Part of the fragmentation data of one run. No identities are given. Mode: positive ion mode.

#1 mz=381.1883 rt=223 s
• 70.0654 → 3.7
• 80.8828 → 3.3
• 84.0812 → 3.1
• 117.0067 → 2.7
• 127.0502 → 7.5
• 147.0437 → 10.5
• 209.0788 → 2.8
• 235.1451 → 3.4
• 306.7206 → 3.0
• 338.2333 → 4.0
• 363.1786 → 5.9
• 381.1883 → 100.0

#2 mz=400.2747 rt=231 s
• 64.0158 → 7.3
• 70.0655 → 8.8
• 95.0848 → 7.0
• 116.0708 → 10.6
• 117.9562 → 7.9
• 125.0966 → 7.6
• 131.0841 → 6.9
• 168.0025 → 7.2
• 365.1937 → 10.0
• 400.2746 → 100.0

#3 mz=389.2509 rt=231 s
• 55.0546 → 2.1
• 61.0700 → 1.8
• 80.8703 → 1.8
• 104.0705 → 7.2
• 126.0920 → 2.6
• 133.9717 → 2.3
• 168.1006 → 2.3
• 205.8224 → 2.3
• 265.1919 → 4.7
• 389.2502 → 100.0

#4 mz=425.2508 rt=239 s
• 84.0813 → 7.0
• 85.8864 → 4.3
• 112.0758 → 6.5
• 113.0713 → 9.6
• 126.8634 → 4.4
• 130.0864 → 5.3
• 144.1018 → 16.2
• 147.0437 → 10.9
• 177.0548 → 13.1
• 279.1693 → 5.3
• 289.0560 → 4.5
• 425.2509 → 100.0

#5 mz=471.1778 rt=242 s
• 68.0642 → 5.3
• 74.0604 → 18.8
• 102.9445 → 7.8
• 209.0775 → 10.2
• 287.1427 → 9.9
• 289.1532 → 13.9
• 323.8260 → 7.3
• 345.1446 → 100.0
• 346.1486 → 54.3
• 427.2124 → 7.9
• 471.1752 → 93.2

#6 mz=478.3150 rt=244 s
• 75.0503 → 3.0
• 133.1672 → 3.7
• 269.8561 → 3.9
• 306.2053 → 23.0
• 349.1110 → 3.7
• 478.3185 → 100.0

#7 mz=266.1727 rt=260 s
• 67.0545 → 5.5
• 71.8915 → 5.0
• 81.0702 → 9.3
• 93.0701 → 7.2
• 95.0855 → 10.9
• 111.0808 → 5.2
• 130.9962 → 6.7
• 133.1016 → 5.9
• 211.1473 → 6.0
• 220.1697 → 11.7
• 248.1646 → 9.8
• 266.1725 → 100.0

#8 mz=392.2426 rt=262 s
• 55.0548 → 34.1
• 125.0964 → 52.5
• 126.8262 → 40.5
• 145.8528 → 33.2
• 148.1303 → 42.1
• 149.0232 → 83.5
• 172.9872 → 36.0
• 274.2166 → 63.9
• 289.1779 → 58.4
• 292.2273 → 57.3
• 313.3747 → 44.1
• 356.2209 → 71.5
• 357.6964 → 42.9
• 358.3414 → 39.5
• 374.2328 → 100.0
• 375.2104 → 47.3

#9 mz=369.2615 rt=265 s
• 58.0463 → 1.6
• 81.0699 → 2.4
• 91.8628 → 2.1
• 241.8115 → 2.4
• 351.1789 → 2.4
• 369.2607 → 100.0

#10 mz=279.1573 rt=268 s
• 67.0547 → 6.7
• 81.0700 → 15.2
• 93.0700 → 10.6
• 95.0857 → 12.6
• 96.8731 → 4.7
• 107.0856 → 12.0
• 108.0889 → 7.9
• 109.1011 → 6.2
• 111.8769 → 5.5
• 121.1013 → 9.9
• 136.0762 → 5.2
• 149.0234 → 6.6
• 261.1839 → 7.3
• 279.1567 → 100.0

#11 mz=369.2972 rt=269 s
• 153.9480 → 2.7
• 160.1949 → 2.6
• 172.8844 → 2.5
• 201.9011 → 2.8
• 209.0789 → 4.5
• 243.7863 → 2.8
• 287.1183 → 2.9
• 323.1062 → 2.7
• 369.2987 → 100.0

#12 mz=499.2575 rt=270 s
• 213.0795 → 3.3
• 239.0957 → 3.4
• 251.0952 → 4.9
• 269.1059 → 34.8
• 287.1167 → 100.0
• 288.1203 → 6.7
• 305.1273 → 99.9
• 306.1313 → 6.5
• 499.2575 → 32.7

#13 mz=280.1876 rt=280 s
• 67.0546 → 6.2
• 81.0702 → 10.9
• 93.0700 → 3.5
• 95.0857 → 11.1
• 109.1016 → 9.2
• 144.0809 → 11.0
• 174.0431 → 3.7
• 280.1883 → 100.0

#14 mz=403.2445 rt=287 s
• 265.1466 → 8.5
• 298.7764 → 7.3
• 343.2200 → 8.9
• 385.2344 → 15.3
• 403.2463 → 100.0

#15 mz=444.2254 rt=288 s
• 74.0603 → 7.7
• 444.2273 → 100.0

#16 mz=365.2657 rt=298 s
• 126.0524 → 1.2
• 262.2134 → 1.4
• 347.2571 → 2.2
• 365.2670 → 100.0

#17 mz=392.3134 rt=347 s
• 54.0214 → 4.1
• 99.8899 → 4.3
• 149.0241 → 10.7
• 392.3140 → 100.0

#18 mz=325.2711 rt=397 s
• 64.9776 → 4.8
• 75.0299 → 6.2
• 95.1254 → 5.0
• 110.0443 → 6.3
• 123.0417 → 11.2
• 137.0574 → 6.8
• 171.0147 → 9.4
• 177.0874 → 6.3
• 183.0637 → 6.4
• 193.9048 → 6.3
• 267.1197 → 7.7
• 325.2711 → 100.0

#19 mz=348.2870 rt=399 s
• 57.9375 → 3.3
• 193.8749 → 3.8
• 332.0301 → 4.4
• 348.2891 → 100.0

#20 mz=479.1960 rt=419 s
• 90.8643 → 3.7
• 343.2219 → 100.0
• 344.2265 → 15.2
• 399.8824 → 4.8

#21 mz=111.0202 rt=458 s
• 55.0548 → 5.2
• 69.0452 → 4.1
• 70.9422 → 3.8
• 77.9991 → 9.9
• 87.0042 → 100.0
• 88.0043 → 44.6
• 89.0021 → 7.9
• 90.9479 → 4.2
• 93.0701 → 4.5
• 96.0094 → 13.3
• 97.0096 → 27.9
• 98.0073 → 5.0

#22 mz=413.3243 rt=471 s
• 63.0243 → 5.5
• 123.0417 → 10.2
• 144.9416 → 6.7
• 242.0809 → 6.3
• 413.3238 → 100.0

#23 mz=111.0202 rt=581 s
• 55.0548 → 77.3
• 70.0657 → 46.8
• 72.9309 → 38.2
• 73.9007 → 35.6
• 79.0542 → 56.4
• 83.0604 → 43.6
• 84.0561 → 41.0
• 87.0038 → 51.1
• 88.0043 → 100.0
• 93.0696 → 69.9
• 95.0494 → 49.5

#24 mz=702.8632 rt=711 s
• 79.0389 → 4.6
• 90.9767 → 51.8
• 91.8703 → 7.1
• 158.9644 → 61.6
• 226.9304 → 8.4
• 226.9516 → 100.0
• 294.9394 → 7.2
• 356.2389 → 6.0
• 362.9278 → 16.3
• 486.5193 → 6.8
• 641.4526 → 6.3

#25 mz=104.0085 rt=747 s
• 60.9869 → 6.3
• 78.9972 → 17.8
• 97.0076 → 100.0
• 99.0033 → 11.1

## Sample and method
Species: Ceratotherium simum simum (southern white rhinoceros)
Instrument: Q Exactive
Preparation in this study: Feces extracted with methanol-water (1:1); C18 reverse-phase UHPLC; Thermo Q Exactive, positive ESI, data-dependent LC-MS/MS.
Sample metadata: latitude and longitude as deposited: 32.88 N, 117.23 W; material: feces; method: C18 reverse phase, positive ESI, Q Exactive; extract: methanol-water (1:1); health: healthy; setting: zoo; sex: female
Dataset: SD Zoo - Rhino fecal samples 2019
Accession: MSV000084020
